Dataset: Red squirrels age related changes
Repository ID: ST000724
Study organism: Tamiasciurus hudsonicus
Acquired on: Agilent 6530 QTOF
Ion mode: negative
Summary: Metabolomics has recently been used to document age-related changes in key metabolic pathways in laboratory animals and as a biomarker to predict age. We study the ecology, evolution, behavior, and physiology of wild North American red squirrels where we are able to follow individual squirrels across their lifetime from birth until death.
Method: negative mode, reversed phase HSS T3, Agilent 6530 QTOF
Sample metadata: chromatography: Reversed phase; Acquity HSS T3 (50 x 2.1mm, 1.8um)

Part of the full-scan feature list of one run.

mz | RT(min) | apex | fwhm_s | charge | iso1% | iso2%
493.390 | 22.99 | 4.3e4 | 8 | 1 | 32 | -
441.394 | 22.99 | 1.7e4 | 3 | 1 | 27 | -
331.265 | 23.00 | 6.8e4 | 3 | 1 | 24 | 3
367.242 | 23.00 | 1.8e4 | 3 | 1 | 24 | 45
477.371 | 23.00 | 1.4e4 | 3 | 1 | 36 | -
269.248 | 23.05 | 2.0e4 | 3 | 1 | 19 | -
307.264 | 23.07 | 3.8e4 | 3 | 1 | 20 | 3
693.404 | 23.07 | 2.0e4 | 6 | 1 | 52 | -
688.401 | 23.11 | 1.2e4 | 9 | - | - | -
433.345 | 23.12 | 2.1e4 | 3 | 1 | 29 | -
397.367 | 23.12 | 1.4e4 | 4 | 1 | 29 | -
425.364 | 23.12 | 1.6e5 | 3 | 1 | 28 | 5
493.391 | 23.12 | 1.4e5 | 3 | 1 | 32 | -
473.364 | 23.12 | 8.0e4 | 3 | 1 | 33 | -
461.362 | 23.12 | 7.8e4 | 3 | 1 | 29 | 23
517.390 | 23.12 | 7.2e4 | 3 | 1 | 36 | -
539.432 | 23.12 | 6.5e4 | 3 | 1 | 34 | -
130.944 | 23.12 | 6.2e4 | 10 | 1 | 13 | 6
499.380 | 23.12 | 5.0e4 | 3 | 1 | 37 | -
491.374 | 23.12 | 4.1e4 | 3 | - | - | -
535.403 | 23.12 | 2.8e4 | 3 | 1 | 37 | -
465.359 | 23.12 | 2.4e4 | 2 | 1 | 28 | -
435.349 | 23.12 | 2.4e4 | 3 | 1 | 29 | -
467.373 | 23.12 | 1.9e4 | 3 | 1 | 33 | -
492.370 | 23.12 | 1.8e4 | 3 | - | - | -
609.471 | 23.12 | 1.6e4 | 3 | 1 | 46 | -
471.348 | 23.12 | 1.5e4 | 4 | 1 | 32 | -
593.480 | 23.13 | 2.3e6 | 3 | 1 | 41 | -
495.407 | 23.13 | 3.6e5 | 4 | 1 | 31 | 8
449.365 | 23.13 | 3.2e5 | 3 | 1 | 29 | -
421.228 | 23.13 | 2.8e5 | 5 | 1 | 21 | 7
575.469 | 23.13 | 2.2e5 | 3 | 1 | 36 | -
521.422 | 23.13 | 2.1e5 | 4 | 1 | 34 | 25
519.406 | 23.13 | 2.1e5 | 3 | 1 | 33 | -
475.380 | 23.13 | 1.6e5 | 3 | 1 | 31 | 7
593.689 | 23.13 | 1.6e5 | 2 | - | - | -
591.464 | 23.13 | 1.6e5 | 3 | 1 | 39 | -
573.453 | 23.13 | 1.5e5 | 3 | 1 | 38 | -
577.483 | 23.13 | 1.0e5 | 3 | 1 | 34 | 13
447.348 | 23.13 | 8.2e4 | 3 | 1 | 30 | -
567.463 | 23.13 | 7.7e4 | 3 | 1 | 36 | -
615.461 | 23.13 | 7.3e4 | 7 | 1 | 39 | -
451.378 | 23.13 | 6.6e4 | 4 | 1 | 26 | -
571.439 | 23.13 | 5.5e4 | 3 | 1 | 38 | -
100.934 | 23.13 | 4.3e4 | 10 | 1 | 13 | 4
569.476 | 23.13 | 3.9e4 | 3 | 1 | 35 | -
589.449 | 23.13 | 3.9e4 | 3 | 1 | 39 | -
549.451 | 23.13 | 3.5e4 | 3 | 1 | 38 | -
295.264 | 23.13 | 3.2e4 | 3 | 1 | 24 | -
437.364 | 23.13 | 3.2e4 | 3 | 1 | 30 | -
885.551 | 23.13 | 3.1e4 | 6 | 1 | 59 | 21
551.464 | 23.13 | 2.9e4 | 3 | 1 | 36 | 27
565.447 | 23.13 | 2.8e4 | 3 | 1 | 36 | -
537.415 | 23.13 | 1.6e4 | 3 | 1 | 40 | -
445.340 | 23.13 | 1.5e4 | 3 | 1 | 31 | -
215.032 | 23.13 | 1.5e4 | 3 | 1 | 8 | 31
515.374 | 23.13 | 1.4e4 | 4 | 1 | 37 | -
861.552 | 23.13 | 1.3e4 | 6 | 1 | 52 | -
563.427 | 23.13 | 1.3e4 | 5 | - | - | -
581.474 | 23.13 | 1.3e4 | 3 | 1 | 41 | 40
543.404 | 23.13 | 1.2e4 | 4 | 1 | 38 | -
605.471 | 23.13 | 1.2e4 | 3 | - | - | -
595.495 | 23.14 | 1.4e6 | 3 | 1 | 39 | 9
545.422 | 23.14 | 1.4e5 | 3 | 1 | 35 | 27
501.395 | 23.14 | 6.3e4 | 4 | 1 | 35 | -
617.476 | 23.14 | 5.4e4 | 7 | 1 | 36 | 17
531.384 | 23.16 | 1.2e4 | 4 | 1 | 36 | -
695.419 | 23.19 | 1.7e4 | 4 | 1 | 49 | -
690.416 | 23.20 | 2.1e4 | 4 | 1 | 49 | -
456.219 | 23.22 | 2.0e4 | 5 | - | - | -
694.485 | 23.22 | 3.2e4 | 4 | - | - | -
446.189 | 23.22 | 1.2e4 | 4 | 1 | 33 | 40
283.265 | 23.23 | 7.8e5 | 3 | 1 | 20 | 2
402.164 | 23.23 | 6.8e4 | 3 | 1 | 32 | 36
319.241 | 23.23 | 6.2e4 | 3 | 1 | 21 | 34
351.252 | 23.23 | 5.0e4 | 4 | 1 | 21 | 3
383.190 | 23.23 | 4.3e4 | 4 | 1 | 35 | 10
589.517 | 23.23 | 3.8e4 | 3 | 1 | 39 | -
329.270 | 23.23 | 3.2e4 | 3 | 1 | 20 | -
341.223 | 23.23 | 1.9e4 | 3 | 1 | 18 | 31
657.504 | 23.23 | 1.3e4 | 3 | 1 | 44 | -
567.528 | 23.23 | 1.3e4 | 3 | 1 | 42 | -
447.360 | 23.23 | 1.3e4 | 2 | 1 | 27 | -
650.459 | 23.24 | 2.8e4 | 4 | 1 | 60 | 22
411.384 | 23.24 | 2.1e4 | 3 | 1 | 30 | 6
808.528 | 23.27 | 1.4e4 | 4 | 1 | 52 | 42
818.557 | 23.27 | 7.4e4 | 3 | 1 | 48 | 13
283.108 | 23.30 | 2.5e4 | 3 | 1 | 19 | -
309.280 | 23.32 | 4.8e4 | 3 | 1 | 24 | -
866.555 | 23.32 | 2.1e4 | 5 | 1 | 52 | -
842.556 | 23.32 | 3.4e4 | 9 | 1 | 51 | -
844.570 | 23.34 | 2.0e4 | 10 | - | - | -
144.923 | 23.38 | 1.5e4 | 6 | 1 | 17 | -
421.227 | 23.39 | 1.5e5 | 23 | - | - | -
595.495 | 23.39 | 1.1e5 | 2 | 1 | 38 | -
575.469 | 23.39 | 7.6e4 | 3 | 1 | 38 | -
573.453 | 23.39 | 5.8e4 | 3 | 1 | 38 | -
549.453 | 23.39 | 5.6e4 | 3 | 1 | 37 | 23
503.411 | 23.39 | 5.2e4 | 3 | 1 | 31 | 8
591.446 | 23.39 | 3.5e4 | 2 | - | - | -
577.483 | 23.39 | 3.0e4 | 3 | 1 | 37 | -
593.477 | 23.39 | 2.7e4 | 2 | 1 | 36 | -
521.422 | 23.39 | 2.6e4 | 3 | 1 | 37 | -
579.499 | 23.39 | 1.9e4 | 3 | 1 | 41 | 20
477.396 | 23.39 | 1.8e4 | 3 | 1 | 32 | 14
555.464 | 23.39 | 1.6e4 | 3 | 1 | 34 | -
501.395 | 23.39 | 1.6e4 | 3 | 1 | 35 | -
567.464 | 23.39 | 1.3e4 | 3 | 1 | 38 | -
717.518 | 23.39 | 1.3e4 | 4 | 1 | 40 | -
547.438 | 23.39 | 1.2e4 | 3 | 1 | 44 | -
423.228 | 23.39 | 1.2e4 | 4 | - | - | -
846.587 | 23.59 | 5.4e4 | 3 | 1 | 50 | 14
870.587 | 23.64 | 1.5e4 | 9 | 1 | 57 | -
677.500 | 23.64 | 1.2e4 | 4 | 1 | 47 | 11
719.536 | 23.66 | 1.6e5 | 4 | 1 | 42 | 10
709.506 | 23.66 | 2.5e4 | 4 | 1 | 42 | 38
787.524 | 23.66 | 2.2e4 | 4 | 1 | 45 | 15
311.295 | 23.67 | 1.5e4 | 4 | 1 | 23 | -
745.552 | 23.76 | 2.3e5 | 4 | 1 | 44 | 11
735.522 | 23.76 | 3.1e4 | 4 | 1 | 44 | 41
813.538 | 23.76 | 2.8e4 | 4 | 1 | 47 | 13
906.617 | 23.78 | 4.5e4 | 3 | 1 | 52 | 16
896.588 | 23.79 | 1.6e4 | 4 | 1 | 53 | 46
653.500 | 23.81 | 1.2e4 | 5 | 1 | 45 | 14
557.458 | 23.82 | 4.6e4 | 6 | 1 | 41 | -
643.470 | 23.82 | 1.2e4 | 4 | 1 | 40 | 46
760.558 | 23.82 | 1.3e4 | 4 | 1 | 46 | 14
619.289 | 23.86 | 1.2e4 | 32 | - | - | -
733.552 | 23.87 | 7.7e4 | 3 | 1 | 43 | 11
801.538 | 23.87 | 1.4e4 | 4 | 1 | 50 | 16
723.522 | 23.87 | 1.3e4 | 4 | 1 | 41 | 44
669.486 | 23.91 | 1.6e4 | 4 | 1 | 45 | 43
798.530 | 23.92 | 1.3e4 | 4 | 1 | 50 | 16
774.530 | 23.95 | 4.1e4 | 4 | 1 | 46 | 14
744.565 | 23.96 | 5.4e4 | 4 | 1 | 44 | 13
734.536 | 23.97 | 4.0e4 | 4 | 1 | 47 | 44
325.184 | 23.99 | 5.4e4 | 11 | 1 | 20 | -
824.546 | 24.02 | 2.2e4 | 4 | 1 | 53 | -
217.952 | 24.03 | 1.4e4 | 17 | 1 | 18 | -
800.546 | 24.05 | 3.7e4 | 3 | 1 | 48 | 14
815.553 | 24.06 | 2.4e4 | 8 | 1 | 51 | 14
737.538 | 24.07 | 3.1e4 | 7 | 1 | 45 | 42
659.514 | 24.07 | 2.8e4 | 4 | 1 | 39 | 11
580.495 | 24.07 | 1.8e4 | 4 | 1 | 43 | 10
747.568 | 24.09 | 4.5e5 | 5 | 1 | 43 | 10
824.546 | 24.12 | 4.9e4 | 4 | 1 | 44 | -
800.546 | 24.15 | 3.7e4 | 5 | 1 | 47 | 15
850.562 | 24.17 | 4.9e4 | 4 | 1 | 54 | 16
750.532 | 24.17 | 1.8e4 | 3 | 1 | 38 | 13
788.545 | 24.18 | 1.5e4 | 4 | 1 | 50 | -
826.562 | 24.21 | 1.2e5 | 4 | 1 | 49 | 14
894.548 | 24.21 | 1.5e4 | 6 | 1 | 50 | 16
816.534 | 24.21 | 1.3e4 | 5 | 1 | 50 | 48
773.583 | 24.23 | 8.6e4 | 4 | 1 | 44 | 12
763.552 | 24.23 | 1.2e4 | 4 | 1 | 48 | 42
841.568 | 24.24 | 1.2e4 | 4 | 1 | 53 | 16
217.952 | 24.27 | 1.4e4 | 16 | - | - | -
844.533 | 24.28 | 1.5e4 | 4 | 1 | 48 | 19
766.520 | 24.28 | 1.2e4 | 4 | 1 | 46 | 45
776.546 | 24.29 | 9.5e4 | 4 | 1 | 43 | 12
749.581 | 24.31 | 2.9e4 | 4 | 1 | 44 | 14
850.562 | 24.34 | 2.1e5 | 4 | 1 | 51 | 15
918.548 | 24.34 | 1.6e4 | 5 | 1 | 53 | 19
840.532 | 24.34 | 1.5e4 | 5 | 1 | 55 | 49
762.510 | 24.35 | 9.5e4 | 5 | 1 | 48 | 14
720.497 | 24.38 | 2.1e4 | 4 | 1 | 44 | -
894.549 | 24.38 | 1.2e4 | 3 | 1 | 55 | 18
826.563 | 24.40 | 3.7e5 | 4 | 1 | 52 | 14
816.533 | 24.40 | 2.0e4 | 4 | 1 | 48 | 46
738.510 | 24.43 | 3.0e5 | 4 | 1 | 44 | 11
802.564 | 24.47 | 4.9e5 | 6 | 1 | 46 | 13
714.511 | 24.48 | 2.5e5 | 4 | 1 | 42 | 10
582.512 | 24.48 | 1.3e5 | 4 | 1 | 38 | 9
746.514 | 24.48 | 3.5e4 | 6 | 1 | 47 | 15
788.526 | 24.48 | 2.9e4 | 3 | 1 | 51 | 19
792.534 | 24.48 | 2.6e4 | 7 | 1 | 42 | 44
722.514 | 24.49 | 1.3e4 | 4 | 1 | 49 | 13
572.482 | 24.49 | 1.2e4 | 4 | 1 | 40 | 39
870.549 | 24.51 | 1.3e4 | 5 | 1 | 48 | 18
852.577 | 24.54 | 1.2e5 | 4 | 1 | 49 | 15
764.524 | 24.56 | 4.7e4 | 5 | 1 | 47 | 16
896.563 | 24.63 | 1.6e4 | 8 | 1 | 49 | -
746.515 | 24.67 | 6.2e5 | 3 | 1 | 47 | 13
608.526 | 24.67 | 3.5e4 | 4 | 1 | 42 | 10
828.578 | 24.68 | 3.2e5 | 8 | 1 | 49 | 14
740.525 | 24.68 | 2.0e5 | 3 | 1 | 44 | 12
775.597 | 24.68 | 8.5e4 | 4 | 1 | 49 | 14
687.545 | 24.68 | 1.7e4 | 3 | 1 | 43 | 12
818.549 | 24.68 | 2.0e4 | 10 | 1 | 54 | 48
734.514 | 24.68 | 1.6e4 | 3 | 1 | 46 | -
857.520 | 24.68 | 1.6e4 | 5 | 1 | 55 | 19
764.525 | 24.69 | 3.0e5 | 4 | 1 | 48 | 14
810.566 | 24.69 | 7.2e4 | 4 | 1 | 50 | 14
852.577 | 24.69 | 6.6e4 | 4 | 1 | 50 | -
112.986 | 24.69 | 5.4e4 | 7 | 1 | 3 | -
833.520 | 24.69 | 2.3e4 | 5 | 1 | 49 | 17
885.550 | 24.69 | 2.0e4 | 5 | 1 | 56 | -
870.446 | 24.70 | 1.5e4 | 4 | 1 | 49 | 48
722.515 | 24.71 | 3.0e6 | 4 | 1 | 48 | 13
722.742 | 24.71 | 2.2e5 | 3 | - | - | -
790.509 | 24.72 | 8.6e4 | 2 | 1 | 45 | 14
325.184 | 24.72 | 6.2e4 | 8 | 1 | 21 | 7
584.526 | 24.72 | 2.7e4 | 4 | 1 | 37 | 11
144.923 | 24.72 | 2.0e4 | 7 | - | - | -
514.276 | 24.73 | 4.8e4 | 6 | 1 | 42 | 12
752.526 | 24.73 | 1.2e4 | 4 | 1 | 52 | -
574.497 | 24.73 | 1.2e4 | 4 | 1 | 38 | 35
772.530 | 24.74 | 6.5e4 | 5 | 1 | 52 | 14
778.561 | 24.74 | 3.9e4 | 5 | 1 | 46 | 16
786.566 | 24.76 | 3.1e4 | 5 | 1 | 49 | -
698.514 | 24.78 | 4.8e4 | 5 | 1 | 41 | 11
816.576 | 24.79 | 2.3e4 | 5 | 1 | 51 | 25
854.590 | 24.81 | 2.7e4 | 5 | 1 | 52 | 15
836.581 | 24.83 | 1.2e4 | 4 | 1 | 54 | 17
812.582 | 24.83 | 5.1e4 | 4 | 1 | 48 | 13
801.613 | 24.84 | 1.6e4 | 4 | - | - | -
748.531 | 24.88 | 5.6e5 | 4 | 1 | 46 | 12
804.578 | 24.90 | 3.4e5 | 6 | 1 | 48 | 12
794.548 | 24.90 | 2.4e4 | 7 | 1 | 46 | 42
774.544 | 24.90 | 1.3e4 | 4 | 1 | 56 | -
716.524 | 24.91 | 6.3e4 | 4 | 1 | 42 | 11
724.530 | 24.92 | 7.9e4 | 6 | 1 | 45 | 12
766.539 | 24.92 | 1.4e4 | 5 | 1 | 49 | 18
872.564 | 24.94 | 1.7e4 | 9 | 1 | 45 | 15
838.598 | 24.98 | 3.7e4 | 5 | 1 | 48 | 15
878.593 | 24.99 | 5.9e4 | 5 | 1 | 55 | 19
790.542 | 25.00 | 3.0e4 | 5 | 1 | 53 | 20
217.952 | 25.02 | 1.3e4 | 10 | - | - | -
854.594 | 25.08 | 2.4e5 | 5 | 1 | 51 | 14
736.530 | 25.08 | 2.0e4 | 5 | 1 | 50 | 17
844.564 | 25.08 | 1.6e4 | 5 | 1 | 52 | 47
766.542 | 25.12 | 3.8e5 | 5 | 1 | 47 | 12
830.594 | 25.15 | 3.3e5 | 6 | 1 | 49 | 13
742.541 | 25.16 | 2.8e5 | 4 | 1 | 46 | 11
820.564 | 25.16 | 2.3e4 | 7 | 1 | 49 | 44
750.544 | 25.18 | 1.3e4 | 5 | 1 | 47 | -
610.542 | 25.19 | 2.1e4 | 4 | 1 | 41 | 11
898.579 | 25.20 | 1.7e4 | 8 | 1 | 53 | 17
880.608 | 25.23 | 2.6e4 | 5 | 1 | 55 | 18
217.952 | 25.30 | 1.5e4 | 57 | 1 | 20 | 7
790.596 | 25.39 | 1.2e4 | 6 | 1 | 54 | 16
774.545 | 25.40 | 2.1e4 | 6 | 1 | 52 | -
924.594 | 25.41 | 1.7e4 | 7 | 1 | 52 | 20
856.609 | 25.43 | 1.1e5 | 6 | 1 | 51 | 16
846.579 | 25.43 | 1.2e4 | 7 | 1 | 53 | 50
966.001 | 25.48 | 4.5e4 | 2 | 1 | 23 | -
750.545 | 25.49 | 9.1e4 | 5 | 1 | 47 | 13
803.629 | 25.49 | 2.5e4 | 9 | 1 | 50 | 16
726.545 | 25.58 | 2.0e4 | 4 | 1 | 43 | 12
840.612 | 25.67 | 2.2e4 | 5 | 1 | 52 | 17
829.644 | 25.70 | 4.9e4 | 6 | 1 | 56 | 15
966.001 | 25.71 | 1.1e5 | 3 | 1 | 21 | 3
955.971 | 25.71 | 3.9e4 | 3 | 1 | 18 | 34
119.036 | 25.72 | 1.6e4 | 4 | 1 | 7 | -
832.609 | 25.73 | 8.9e4 | 6 | 1 | 51 | 14
900.594 | 25.74 | 1.5e4 | 7 | 1 | 57 | 19
845.632 | 25.82 | 1.5e4 | 7 | 1 | 53 | 49
855.661 | 25.83 | 9.8e4 | 6 | 1 | 52 | 15
923.648 | 25.84 | 1.9e4 | 7 | 1 | 57 | 20
627.476 | 25.95 | 1.3e4 | 6 | 1 | 41 | 40
858.624 | 26.00 | 1.2e4 | 7 | 1 | 53 | 19
843.659 | 26.08 | 1.3e4 | 7 | 1 | 54 | -
339.200 | 26.18 | 1.2e4 | 36 | 1 | 24 | 7
119.036 | 26.19 | 1.5e4 | 2 | 1 | 9 | -
653.492 | 26.20 | 1.7e4 | 6 | 1 | 40 | 38
843.660 | 26.26 | 2.0e4 | 7 | - | - | -
844.657 | 26.26 | 1.9e4 | 6 | 1 | 39 | 27
119.036 | 26.34 | 2.2e4 | 3 | - | - | -
831.661 | 26.48 | 6.7e4 | 7 | 1 | 51 | 14
899.647 | 26.48 | 1.8e4 | 8 | 1 | 52 | 17
821.631 | 26.49 | 1.3e4 | 8 | 1 | 52 | 43
119.036 | 26.53 | 1.2e4 | 3 | 1 | 8 | -
857.677 | 26.62 | 1.0e5 | 7 | 1 | 52 | 16
925.663 | 26.62 | 2.2e4 | 9 | 1 | 57 | 18
847.647 | 26.62 | 1.7e4 | 8 | 1 | 54 | 45
955.972 | 26.76 | 1.5e4 | 4 | 1 | 19 | 35
629.492 | 26.78 | 1.4e4 | 7 | 1 | 41 | 40
925.664 | 26.89 | 1.2e4 | 8 | - | - | -
857.677 | 26.89 | 3.8e4 | 8 | 1 | 54 | 17
119.036 | 26.92 | 1.8e4 | 2 | 1 | 8 | -
599.321 | 27.08 | 1.5e4 | 25 | 1 | 31 | -
845.676 | 27.16 | 2.4e4 | 8 | 1 | 56 | 16
752.551 | 27.58 | 1.5e4 | 7 | 1 | 62 | 23
656.576 | 27.58 | 1.4e4 | 7 | 1 | 46 | 43
778.566 | 27.78 | 2.6e4 | 7 | 1 | 61 | 22
682.591 | 27.79 | 1.9e4 | 7 | 1 | 47 | 46
859.692 | 27.96 | 3.4e4 | 8 | 1 | 53 | 18
778.567 | 28.14 | 1.2e4 | 8 | 1 | 63 | 23
670.592 | 28.48 | 1.3e4 | 8 | 1 | 41 | 40
766.567 | 28.49 | 1.3e4 | 8 | 1 | 61 | 22
684.608 | 29.56 | 4.4e4 | 9 | 1 | 45 | 42
780.582 | 29.56 | 3.7e4 | 10 | 1 | 57 | 20
694.636 | 29.57 | 1.6e4 | 9 | 1 | 50 | 14
